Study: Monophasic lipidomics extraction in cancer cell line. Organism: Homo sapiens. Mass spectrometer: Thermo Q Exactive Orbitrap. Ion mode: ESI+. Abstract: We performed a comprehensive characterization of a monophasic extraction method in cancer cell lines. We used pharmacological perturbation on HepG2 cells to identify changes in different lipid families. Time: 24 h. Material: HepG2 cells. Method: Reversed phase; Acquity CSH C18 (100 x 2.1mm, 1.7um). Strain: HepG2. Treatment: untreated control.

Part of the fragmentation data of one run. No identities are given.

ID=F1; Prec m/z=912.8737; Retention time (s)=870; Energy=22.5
262.253 / 55, 264.240 / 38, 264.268 / 999, 612.608 / 399, 894.867 / 174
$$$$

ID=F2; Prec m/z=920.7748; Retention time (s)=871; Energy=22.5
88.112 / 999, 102.128 / 74, 920.773 / 117
$$$$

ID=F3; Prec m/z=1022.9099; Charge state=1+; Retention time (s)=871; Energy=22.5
88.112 / 999
$$$$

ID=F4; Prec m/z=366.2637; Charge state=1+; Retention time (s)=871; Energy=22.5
88.112 / 999
$$$$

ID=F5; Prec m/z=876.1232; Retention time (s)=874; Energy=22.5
95.085 / 36, 109.101 / 30, 239.237 / 30, 265.252 / 58, 577.519 / 999,
603.534 / 384
$$$$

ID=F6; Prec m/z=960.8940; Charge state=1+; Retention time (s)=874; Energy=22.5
102.128 / 999
$$$$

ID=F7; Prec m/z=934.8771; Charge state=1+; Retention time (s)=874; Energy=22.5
74.097 / 116, 102.128 / 999
$$$$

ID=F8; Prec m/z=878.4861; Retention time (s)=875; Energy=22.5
81.069 / 41, 83.085 / 41, 95.086 / 61, 97.101 / 38, 109.101 / 43,
239.237 / 32, 265.252 / 68, 266.255 / 39, 577.519 / 444, 578.523 / 999,
579.525 / 259, 603.534 / 151, 604.538 / 391, 605.541 / 108
$$$$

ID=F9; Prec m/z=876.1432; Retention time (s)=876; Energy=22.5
95.086 / 41, 239.237 / 34, 265.252 / 70, 577.519 / 999, 603.535 / 371
$$$$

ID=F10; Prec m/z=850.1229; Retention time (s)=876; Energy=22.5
83.086 / 31, 95.085 / 48, 109.101 / 32, 239.237 / 68, 265.252 / 34,
549.488 / 67, 551.503 / 608, 577.519 / 999, 579.534 / 37
$$$$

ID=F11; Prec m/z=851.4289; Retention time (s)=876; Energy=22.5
71.086 / 43, 81.070 / 45, 83.086 / 46, 95.086 / 71, 97.101 / 36,
109.101 / 48, 239.237 / 97, 265.253 / 45, 549.488 / 72, 551.504 / 642,
552.507 / 236, 577.519 / 999, 578.522 / 407, 579.534 / 41
$$$$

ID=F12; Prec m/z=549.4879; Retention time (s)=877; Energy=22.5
81.070 / 84, 83.085 / 112, 118.838 / 76, 145.885 / 84, 265.072 / 71,
311.331 / 67, 320.789 / 72, 337.186 / 75, 549.486 / 999
$$$$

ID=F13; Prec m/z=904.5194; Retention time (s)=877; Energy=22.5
81.070 / 38, 83.085 / 38, 95.085 / 55, 97.101 / 35, 109.101 / 32,
121.101 / 31, 135.117 / 32, 265.252 / 85, 266.256 / 50, 603.535 / 423,
604.538 / 999, 605.541 / 305
$$$$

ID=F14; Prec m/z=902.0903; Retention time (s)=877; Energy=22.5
67.060 / 48, 95.085 / 35, 265.252 / 83, 603.534 / 999
$$$$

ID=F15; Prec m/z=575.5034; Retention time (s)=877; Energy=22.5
69.070 / 110, 83.086 / 113, 95.085 / 135, 121.144 / 109, 525.019 / 114,
575.501 / 999
$$$$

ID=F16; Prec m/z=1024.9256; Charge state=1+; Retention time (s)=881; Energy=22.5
88.112 / 999, 114.066 / 59, 426.680 / 35, 997.006 / 33
$$$$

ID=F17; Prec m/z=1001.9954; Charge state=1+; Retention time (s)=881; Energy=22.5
88.112 / 999, 89.116 / 88, 102.128 / 47, 142.948 / 478, 881.758 / 164
$$$$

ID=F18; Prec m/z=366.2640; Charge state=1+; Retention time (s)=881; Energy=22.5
88.112 / 999
$$$$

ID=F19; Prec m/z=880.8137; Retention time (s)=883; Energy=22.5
99.011 / 78, 116.972 / 73, 130.855 / 69, 165.050 / 76, 172.924 / 82,
577.511 / 123, 578.521 / 557, 579.526 / 978, 580.528 / 999, 581.532 / 464,
605.539 / 345, 606.546 / 313, 607.544 / 201, 608.540 / 98
$$$$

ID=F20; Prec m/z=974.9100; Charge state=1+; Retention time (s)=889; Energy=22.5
88.112 / 999, 102.128 / 453
$$$$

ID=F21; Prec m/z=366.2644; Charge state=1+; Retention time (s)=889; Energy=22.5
88.112 / 999, 91.233 / 51
$$$$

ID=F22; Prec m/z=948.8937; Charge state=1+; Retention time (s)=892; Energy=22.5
88.112 / 999
$$$$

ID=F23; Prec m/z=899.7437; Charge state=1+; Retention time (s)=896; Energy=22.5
157.968 / 145, 182.099 / 134, 409.185 / 183, 487.508 / 160, 666.794 / 167,
899.738 / 999
$$$$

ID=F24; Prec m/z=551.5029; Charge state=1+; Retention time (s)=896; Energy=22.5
57.070 / 96, 80.019 / 103, 146.972 / 114, 239.237 / 139, 381.959 / 150,
504.067 / 128, 551.502 / 999
$$$$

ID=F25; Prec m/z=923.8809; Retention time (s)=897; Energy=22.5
88.112 / 999, 89.115 / 74
$$$$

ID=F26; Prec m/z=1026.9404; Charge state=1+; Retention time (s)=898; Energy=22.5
88.112 / 999
$$$$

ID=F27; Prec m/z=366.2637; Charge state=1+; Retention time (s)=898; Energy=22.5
88.112 / 999
$$$$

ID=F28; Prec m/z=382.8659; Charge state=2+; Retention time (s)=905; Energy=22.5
88.112 / 38, 91.236 / 57, 102.128 / 45, 142.949 / 145, 164.930 / 532,
262.906 / 233, 266.878 / 382, 284.888 / 999, 364.854 / 38, 600.421 / 32,
614.710 / 32
$$$$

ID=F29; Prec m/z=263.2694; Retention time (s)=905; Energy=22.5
132.138 / 999, 142.948 / 99, 164.930 / 538, 244.896 / 83
$$$$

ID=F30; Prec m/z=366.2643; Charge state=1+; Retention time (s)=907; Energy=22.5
88.112 / 999
$$$$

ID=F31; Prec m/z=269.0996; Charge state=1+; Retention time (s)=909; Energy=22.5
66.968 / 13, 149.024 / 64, 164.178 / 16, 269.099 / 999
$$$$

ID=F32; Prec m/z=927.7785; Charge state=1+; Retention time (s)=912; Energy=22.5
70.025 / 523, 101.940 / 744, 159.868 / 634, 165.016 / 637, 254.263 / 644,
478.456 / 636, 492.549 / 704, 552.854 / 674, 927.785 / 999
$$$$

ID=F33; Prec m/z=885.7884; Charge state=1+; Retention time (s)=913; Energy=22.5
62.969 / 26, 99.030 / 31, 181.137 / 27, 343.913 / 30, 392.778 / 33,
575.576 / 37, 601.511 / 46, 674.754 / 33, 710.963 / 36, 885.788 / 999
$$$$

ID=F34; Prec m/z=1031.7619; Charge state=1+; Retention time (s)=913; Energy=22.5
88.112 / 366, 89.116 / 45, 142.948 / 999, 457.110 / 43, 911.807 / 351
$$$$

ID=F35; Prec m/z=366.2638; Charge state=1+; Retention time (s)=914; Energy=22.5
88.112 / 999
$$$$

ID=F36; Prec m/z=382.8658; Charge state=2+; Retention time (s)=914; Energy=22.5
73.082 / 41, 73.206 / 42, 88.112 / 80, 91.235 / 184, 102.127 / 47,
142.948 / 94, 164.930 / 591, 244.898 / 81, 262.908 / 187, 266.877 / 387,
284.889 / 999, 364.854 / 53, 364.996 / 48, 759.856 / 44
$$$$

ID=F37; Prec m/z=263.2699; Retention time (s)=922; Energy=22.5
132.138 / 999, 142.948 / 98, 164.930 / 610, 244.896 / 87
$$$$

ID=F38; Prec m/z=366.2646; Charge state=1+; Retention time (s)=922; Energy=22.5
88.112 / 999
$$$$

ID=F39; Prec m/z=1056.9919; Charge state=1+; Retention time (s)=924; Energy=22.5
88.112 / 999, 158.170 / 36, 750.486 / 31
$$$$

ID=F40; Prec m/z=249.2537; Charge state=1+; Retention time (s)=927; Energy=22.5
118.123 / 327, 132.138 / 999
$$$$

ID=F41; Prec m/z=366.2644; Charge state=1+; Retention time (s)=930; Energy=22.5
88.112 / 999
$$$$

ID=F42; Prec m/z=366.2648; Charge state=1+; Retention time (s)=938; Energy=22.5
88.112 / 999
$$$$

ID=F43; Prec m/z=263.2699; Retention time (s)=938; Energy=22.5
132.138 / 999, 142.948 / 84, 164.930 / 589, 244.896 / 98
$$$$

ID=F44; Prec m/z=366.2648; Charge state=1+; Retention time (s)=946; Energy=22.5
88.112 / 999
$$$$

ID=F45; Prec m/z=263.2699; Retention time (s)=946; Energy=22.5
132.138 / 999, 142.948 / 85, 164.930 / 585, 244.896 / 84
$$$$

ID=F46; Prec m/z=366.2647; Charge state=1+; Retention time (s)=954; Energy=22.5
88.112 / 999
$$$$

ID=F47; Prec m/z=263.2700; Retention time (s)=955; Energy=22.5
132.138 / 999, 142.948 / 90, 164.930 / 548, 244.896 / 74
$$$$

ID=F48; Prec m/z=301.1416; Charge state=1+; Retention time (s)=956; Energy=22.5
57.946 / 14, 88.112 / 20, 102.128 / 20, 129.989 / 15, 283.911 / 19,
301.141 / 999
$$$$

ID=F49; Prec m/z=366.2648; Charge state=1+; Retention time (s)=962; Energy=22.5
88.112 / 999
$$$$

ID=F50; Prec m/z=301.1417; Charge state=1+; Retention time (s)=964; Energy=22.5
50.975 / 15, 74.005 / 13, 88.112 / 23, 180.903 / 18, 279.757 / 15,
301.141 / 999
$$$$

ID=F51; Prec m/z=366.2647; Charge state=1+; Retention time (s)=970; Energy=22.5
88.112 / 999
$$$$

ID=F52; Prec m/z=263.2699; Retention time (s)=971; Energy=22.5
132.138 / 999, 142.948 / 87, 164.930 / 549, 244.896 / 96
$$$$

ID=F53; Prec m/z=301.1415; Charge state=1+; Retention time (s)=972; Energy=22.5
57.031 / 11, 80.905 / 13, 86.994 / 15, 88.112 / 17, 130.968 / 15,
136.822 / 15, 157.840 / 18, 180.902 / 16, 182.003 / 15, 247.821 / 14,
301.141 / 999
$$$$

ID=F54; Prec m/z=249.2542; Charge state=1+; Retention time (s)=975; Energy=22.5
118.123 / 330, 132.138 / 999
$$$$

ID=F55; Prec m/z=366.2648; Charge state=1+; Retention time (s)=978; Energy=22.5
88.112 / 999
$$$$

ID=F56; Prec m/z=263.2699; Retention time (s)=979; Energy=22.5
132.138 / 999, 142.948 / 88, 164.930 / 558, 244.896 / 73
$$$$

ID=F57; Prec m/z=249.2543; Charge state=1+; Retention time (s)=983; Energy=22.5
118.123 / 291, 132.138 / 999
$$$$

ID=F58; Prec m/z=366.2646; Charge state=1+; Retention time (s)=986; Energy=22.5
88.112 / 999
$$$$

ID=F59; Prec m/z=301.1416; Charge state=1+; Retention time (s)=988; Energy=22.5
66.065 / 16, 88.112 / 31, 92.958 / 16, 96.004 / 15, 102.128 / 26,
103.114 / 16, 301.141 / 999
$$$$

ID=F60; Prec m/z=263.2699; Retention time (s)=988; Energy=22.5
132.138 / 999, 142.948 / 84, 164.930 / 483, 244.896 / 69
$$$$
